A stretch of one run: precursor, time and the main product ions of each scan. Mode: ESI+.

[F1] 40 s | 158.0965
mass      rel. int.
===================
158.097   44
152.983   24
134.973   100
129.967   2
116.962   30
111.957   10
102.092   6
93.946    9
75.936    13

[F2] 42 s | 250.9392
mass      rel. int.
===================
250.939   100
245.956   9
232.928   76
227.945   18
227.927   26
222.943   17
218.868   5
209.916   4
206.982   10
204.933   12
194.949   6
186.924   4
176.938   7
84.960    9

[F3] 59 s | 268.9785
mass      rel. int.
===================
268.978   100
256.118   1
253.975   1
253.956   1
245.886   1
182.073   1
155.829   1
125.035   1
115.922   1
90.099    1

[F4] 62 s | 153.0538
mass      rel. int.
===================
153.054   100
136.014   2
135.030   6
130.982   2
129.986   27
129.979   11
129.958   3
129.049   2
128.046   2
115.970   2
111.969   8
70.943    2

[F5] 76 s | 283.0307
mass      rel. int.
===================
283.031   34
268.994   23
268.978   100
267.000   28
211.182   14
206.947   14
174.913   15

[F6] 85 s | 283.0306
mass      rel. int.
===================
283.030   69
268.979   100
202.080   15
60.907    18

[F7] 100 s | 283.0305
mass      rel. int.
===================
283.031   58
268.994   19
268.979   100
266.999   19
249.107   13
177.056   12
116.894   12
88.921    15

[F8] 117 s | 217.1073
mass      rel. int.
===================
217.106   100
199.097   6
194.943   9
193.947   15
173.081   11
155.070   79
129.055   9
127.075   3
111.081   3
111.045   13
101.060   3
85.065    4
83.086    5
83.050    6

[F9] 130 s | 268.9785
mass      rel. int.
===================
268.978   100
253.955   1
248.743   1
235.902   1
235.179   1
224.156   1
141.118   1

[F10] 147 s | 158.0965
mass      rel. int.
===================
158.097   100
139.982   1
134.973   2
102.092   10
57.071    2

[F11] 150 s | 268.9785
mass      rel. int.
===================
268.979   100
253.956   1
215.245   1
54.084    1

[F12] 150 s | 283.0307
mass      rel. int.
===================
283.031   39
268.979   100
266.999   22
191.234   12
116.116   11

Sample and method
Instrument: Orbitrap QExactive HF
Preparation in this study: Solid-phase extracted DOM and algal extracts, reversed-phase LC, Orbitrap Q Exactive HF, positive mode MS2.
Run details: run type: pooled QC
Project: DOM Interlab-LCMS 2021 - lab15
